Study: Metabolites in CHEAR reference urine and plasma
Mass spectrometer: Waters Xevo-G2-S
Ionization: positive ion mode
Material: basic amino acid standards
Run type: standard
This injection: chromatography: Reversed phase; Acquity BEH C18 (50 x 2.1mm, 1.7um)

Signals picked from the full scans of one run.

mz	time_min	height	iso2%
270.034	2.63	1.7e3	-
154.064	2.63	1.1e3	-
275.050	2.65	1.8e3	-
154.067	2.66	1.1e3	-
312.000	2.68	1.3e3	-
274.051	2.70	1.4e4	-
271.032	2.70	1.1e3	-
137.988	2.75	1.6e3	-
270.036	2.77	1.8e3	-
501.097	2.77	1.8e3	-
280.065	2.78	2.1e3	-
312.005	2.82	1.2e3	-
137.992	2.84	1.1e3	-
582.098	2.86	1.2e3	-
254.062	2.87	2.7e3	-
158.957	2.89	1.2e3	-
501.095	2.91	1.7e3	-
152.107	2.92	1.3e3	-
271.036	2.92	1.3e3	-
186.539	2.94	1.7e3	-
253.056	2.94	1.7e3	-
275.049	2.96	1.8e3	-
229.141	2.99	1.4e3	-
275.056	3.02	1.4e3	-
296.029	3.06	3.5e3	-
393.208	3.09	3.7e3	-
311.999	3.09	1.1e3	-
290.008	3.11	1.7e3	-
182.985	3.11	1.4e3	-
90.526	3.13	1.2e3	-
296.032	3.16	3.8e3	-
290.023	3.18	5.3e3	-
183.093	3.20	1.3e3	-
102.038	3.20	1.1e3	-
312.002	3.22	1.2e3	-
194.120	3.22	1.1e3	-
253.071	3.27	4.5e3	-
296.019	3.28	1.5e3	-
270.032	3.32	1.7e3	-
182.985	3.33	1.8e3	-
501.106	3.33	1.3e3	-
90.526	3.44	1.2e3	-
198.581	3.49	1.6e3	-
229.143	3.51	1.7e3	-
312.000	3.54	1.2e3	-
290.024	3.56	5.0e3	-
481.268	3.58	1.8e3	-
425.122	3.59	4.0e3	-
253.059	3.61	1.5e3	-
118.086	3.64	1.1e3	-
403.138	3.66	6.1e4	-
202.075	3.66	4.5e4	-
447.096	3.66	1.7e3	-
405.159	3.66	1.3e3	-
404.120	3.68	2.4e3	-
380.172	3.68	1.7e3	-
425.151	3.68	1.3e3	-
270.029	3.71	1.3e3	-
279.088	3.75	1.6e3	-
525.290	3.77	1.3e3	-
474.174	3.78	3.2e4	-
496.152	3.78	4.3e3	-
476.176	3.78	2.0e3	-
237.593	3.80	4.0e4	-
253.068	3.82	3.5e3	-
408.165	3.83	9.0e4	-
204.589	3.83	7.1e4	-
492.120	3.83	1.2e3	-
430.147	3.85	4.5e3	-
270.040	3.87	1.3e3	-
312.004	3.88	1.3e3	-
237.046	3.90	4.6e3	-
229.140	3.90	2.7e3	-
167.004	3.92	1.4e3	-
118.088	3.92	1.3e3	-
275.051	3.92	1.2e3	-
158.961	3.94	2.4e3	-
185.117	3.94	1.5e3	-
194.116	3.95	1.2e3	-
172.115	4.00	1.1e3	-
251.084	4.04	2.3e5	-
236.061	4.04	2.9e4	-
296.029	4.04	3.6e3	-
157.078	4.04	2.5e3	-
154.064	4.04	1.8e3	-
238.053	4.04	1.7e3	-
171.098	4.06	1.9e3	-
253.073	4.08	7.9e3	-
290.023	4.08	4.3e3	12
250.076	4.08	3.3e3	-
279.092	4.08	2.3e3	-
254.068	4.09	1.9e3	-
312.007	4.09	1.4e3	-
296.018	4.11	1.5e3	-
211.124	4.14	1.7e3	-
229.143	4.16	2.0e3	-
118.086	4.16	1.3e3	-
290.029	4.19	2.9e3	-
158.966	4.19	1.7e3	-
296.028	4.23	3.7e3	-
237.044	4.24	4.5e3	-
186.540	4.30	1.2e3	-
254.060	4.33	1.3e3	-
275.053	4.35	1.5e3	-
118.087	4.38	1.5e3	-
296.042	4.38	1.5e3	-
229.138	4.40	2.5e3	-
182.987	4.44	1.6e3	-
311.997	4.45	1.1e3	-
253.070	4.49	4.1e3	-
475.153	4.49	1.2e3	-
194.119	4.49	1.1e3	-
186.540	4.50	1.1e3	-
279.092	4.52	2.2e3	-
475.172	4.52	1.1e3	-
182.984	4.54	1.9e3	-
178.123	4.54	1.1e3	-
167.013	4.57	5.4e3	-
254.065	4.57	1.4e3	-
182.979	4.57	1.2e3	-
158.968	4.57	1.1e3	-
280.089	4.60	2.8e3	-
503.126	4.60	1.3e3	-
503.104	4.60	1.3e3	-
156.080	4.60	1.1e3	-
295.109	4.62	1.6e5	6
317.090	4.62	1.3e4	-
502.106	4.62	1.1e4	-
280.101	4.62	1.1e3	-
524.084	4.64	2.1e3	-
254.056	4.66	1.1e3	-
312.002	4.71	1.2e3	-
279.090	4.73	2.5e3	-
331.202	4.73	1.1e3	-
253.070	4.74	3.9e3	-
259.025	4.74	1.5e3	-
362.161	4.80	5.3e4	-
275.050	4.81	1.5e3	-
158.190	4.81	1.1e3	-
290.021	4.85	3.4e3	12
279.103	4.86	1.2e3	-
186.538	4.86	1.1e3	-
259.029	4.86	1.1e3	-
312.006	4.88	1.2e3	-
501.133	4.90	2.6e3	-
254.062	4.90	1.7e3	-
323.102	4.91	1.3e4	-
158.968	4.95	1.5e3	-
351.134	4.95	1.1e3	-
254.074	4.96	1.3e3	-
122.548	4.99	2.0e3	-
296.032	5.02	4.7e3	-
253.075	5.02	3.5e3	-
158.957	5.02	1.9e3	-
337.119	5.05	1.9e5	-
168.080	5.05	1.9e3	-
154.062	5.05	1.8e3	-
155.074	5.05	1.6e3	-
154.068	5.05	1.2e3	-
351.136	5.07	1.7e3	-
429.150	5.07	1.3e3	-
128.063	5.07	1.3e3	-
270.034	5.09	1.6e3	-
501.113	5.10	1.1e3	-
359.124	5.12	4.3e3	-
158.962	5.12	2.7e3	-
237.044	5.14	5.3e3	-
194.118	5.16	1.3e3	-
274.046	5.17	1.0e4	-
118.087	5.17	1.5e3	-
296.029	5.19	5.9e3	-
229.138	5.19	2.2e3	-
312.007	5.19	1.1e3	-
358.122	5.21	6.2e3	-
358.105	5.21	2.3e3	-
182.984	5.21	2.3e3	-
265.098	5.22	1.3e4	-
291.023	5.24	1.7e3	-
178.119	5.24	1.2e3	-
274.049	5.26	1.1e4	-
253.070	5.27	4.6e3	-
290.022	5.27	3.7e3	-
372.072	5.27	1.2e3	-
296.034	5.30	5.1e3	-
253.074	5.35	4.0e3	-
259.027	5.36	1.3e3	-
246.241	5.38	8.0e3	-
321.127	5.40	2.6e4	-
303.114	5.40	2.2e3	-
279.092	5.41	4.0e3	-
229.139	5.43	2.4e3	-
137.988	5.45	3.7e3	-
279.077	5.45	1.4e3	-
275.054	5.48	1.5e3	-
154.065	5.48	1.3e3	-
335.140	5.50	5.1e4	-
620.156	5.50	1.3e3	-
519.074	5.53	3.4e3	-
251.061	5.53	1.9e3	-
194.120	5.55	1.2e3	-
229.136	5.57	1.8e3	-
519.098	5.58	1.2e3	-
182.984	5.60	2.5e3	-
519.063	5.60	2.3e3	-
573.046	5.60	2.1e3	-
178.121	5.60	1.5e3	-
269.025	5.62	1.6e4	38
250.176	5.64	4.9e3	-
571.028	5.64	2.2e3	-
519.078	5.66	2.4e3	-
287.029	5.66	2.1e3	-
143.997	5.66	1.1e3	-
301.069	5.67	1.6e3	-
521.067	5.67	1.3e3	-
443.174	5.69	6.9e4	-
442.167	5.69	8.1e3	-
475.102	5.69	1.2e3	-
438.143	5.71	1.8e5	-
476.104	5.71	1.1e3	-
168.081	5.72	3.2e3	-
344.102	5.72	2.2e3	-
479.065	5.72	1.2e3	-
288.027	5.74	5.3e3	-
573.024	5.74	1.3e3	-
286.028	5.76	1.6e4	-
457.087	5.76	1.1e4	16
559.025	5.76	1.4e3	-
319.108	5.77	6.8e4	-
341.089	5.77	4.5e4	-
557.050	5.77	1.0e4	27
364.167	5.77	9.3e3	-
556.058	5.77	4.7e3	-
364.148	5.77	4.7e3	-
271.031	5.77	3.1e3	-
365.156	5.77	1.2e3	-
253.080	5.77	1.1e3	-
349.154	5.79	1.2e4	-
344.096	5.79	1.7e3	-
288.024	5.81	6.7e3	-
557.073	5.81	5.1e3	21
271.022	5.81	4.9e3	-
555.023	5.81	4.8e3	-
270.031	5.81	4.6e3	-
555.080	5.81	4.2e3	-
182.985	5.81	2.4e3	-
528.003	5.81	1.9e3	-
271.014	5.82	3.5e3	-
296.032	5.82	3.0e3	-
571.039	5.82	2.1e3	-
178.122	5.82	2.0e3	-
186.957	5.82	1.4e3	-
254.070	5.82	1.3e3	-
275.054	5.82	1.1e3	-
555.052	5.84	1.5e4	-
158.961	5.84	2.2e3	-
110.021	5.84	1.3e3	-
585.043	5.84	1.1e3	-
555.086	5.86	2.8e3	-
274.272	5.87	4.2e4	-
556.026	5.87	1.4e3	-
335.138	5.89	6.2e4	-
557.025	5.89	4.4e3	-
357.120	5.91	3.3e3	-
155.073	5.91	1.1e3	-
279.115	5.93	5.2e5	6
157.088	5.93	1.3e4	-
264.090	5.93	1.1e4	-
156.082	5.93	6.1e3	-
128.063	5.93	6.1e3	-
301.098	5.93	5.7e3	-
115.055	5.93	4.0e3	-
156.090	5.93	2.5e3	-
557.084	5.93	1.6e3	-
171.102	5.93	1.5e3	-
330.127	5.95	1.3e4	-
250.052	5.95	7.3e3	-
330.108	5.95	2.6e3	-
170.097	5.95	1.9e3	-
237.036	5.95	1.9e3	-
529.993	5.95	1.4e3	-
237.045	5.96	2.9e3	-
725.232	5.96	1.3e3	-
349.155	5.98	1.6e5	-
394.211	5.98	1.6e4	-
236.060	5.98	4.3e3	-
251.082	5.98	3.5e3	-
327.608	5.98	1.4e3	-
371.136	6.00	4.5e4	-
288.919	6.01	1.1e3	-
421.312	6.03	1.3e5	-
376.255	6.03	8.0e4	-
182.983	6.03	2.5e3	-
315.107	6.05	2.2e5	-
630.244	6.05	7.2e3	-
632.202	6.05	5.7e3	-
316.620	6.05	3.8e3	-
253.071	6.05	3.4e3	-
111.018	6.05	1.2e3	-
630.206	6.07	4.5e4	-
651.185	6.07	2.8e4	-
630.174	6.07	9.8e3	-
652.217	6.07	2.3e3	-
308.104	6.07	2.2e3	-
128.063	6.07	1.5e3	-
266.083	6.08	1.5e5	-
154.065	6.08	2.7e3	-
254.063	6.08	1.5e3	-
251.056	6.10	7.8e3	-
271.026	6.10	1.8e3	-
654.177	6.10	1.3e3	-
327.604	6.12	1.5e4	-
654.203	6.12	2.8e3	15
676.184	6.12	2.5e3	-
328.122	6.12	2.3e3	-
158.968	6.12	1.6e3	-
404.102	6.12	1.2e3	-
270.049	6.12	1.1e3	-
321.126	6.13	2.8e3	-
555.052	6.15	2.6e3	-
296.017	6.17	1.2e3	-
274.049	6.18	7.3e3	-
288.924	6.18	1.1e3	-
471.100	6.20	1.0e4	10
270.032	6.20	4.2e3	-
493.083	6.20	2.4e3	-
271.023	6.20	1.6e3	-
515.061	6.20	1.3e3	-
253.060	6.20	1.3e3	-
269.029	6.22	2.9e3	-
296.033	6.22	2.7e3	-
139.989	6.22	1.7e3	-
471.132	6.22	1.6e3	-
279.091	6.24	6.0e3	-
290.011	6.24	1.1e3	-
172.110	6.26	1.3e3	-
251.064	6.26	1.2e3	-
300.101	6.27	2.8e5	-
599.192	6.27	2.0e5	15
600.169	6.27	1.9e4	-
293.092	6.27	3.9e3	-
293.109	6.27	1.8e3	-
271.006	6.27	1.6e3	-
621.173	6.29	2.9e4	-
643.157	6.29	6.1e3	-
237.044	6.29	5.2e3	-
643.126	6.29	1.7e3	-
115.054	6.29	1.5e3	-
598.185	6.29	1.2e3	-
286.028	6.31	1.4e4	36
211.125	6.31	1.5e3	-
557.045	6.31	1.1e3	-
448.186	6.32	3.3e4	-
404.132	6.32	1.3e4	-
158.961	6.32	1.9e3	-
144.985	6.32	1.5e3	-
337.101	6.34	6.1e3	-
369.102	6.34	4.6e3	-
429.182	6.34	3.7e3	-
779.119	6.34	2.7e3	-
758.126	6.34	2.7e3	-
178.124	6.34	1.4e3	-
368.081	6.36	7.5e4	-
735.154	6.36	4.6e4	21
369.081	6.36	2.1e4	-
757.097	6.36	2.3e3	-
370.089	6.36	1.3e3	-
307.109	6.37	3.1e5	-
613.206	6.37	2.5e5	-
615.207	6.37	3.9e4	-
635.186	6.37	2.7e4	-
308.094	6.37	1.3e4	-
299.596	6.37	9.9e3	-
735.197	6.37	8.2e3	-
309.108	6.37	2.7e3	-
658.162	6.37	1.2e3	-
735.122	6.39	9.3e3	-
385.155	6.39	7.6e3	-
736.115	6.39	2.2e3	-
157.088	6.39	2.1e3	-
128.066	6.39	2.0e3	-
737.207	6.39	1.9e3	-
657.194	6.39	1.9e3	-
293.100	6.39	1.1e3	-
693.207	6.41	2.4e5	17
347.109	6.41	2.3e5	-
460.158	6.41	8.2e4	-
715.193	6.41	2.5e4	-
715.164	6.41	8.6e3	-
628.255	6.41	5.3e3	-
234.057	6.41	4.8e3	-
212.128	6.41	1.8e3	-
585.192	6.41	1.5e3	-
236.064	6.41	1.2e3	-
694.253	6.43	1.2e4	-
737.176	6.43	5.3e3	-
118.087	6.43	2.5e3	-
583.179	6.43	2.5e3	-
211.112	6.43	2.4e3	-
471.089	6.43	2.1e3	-
256.017	6.44	1.3e4	-
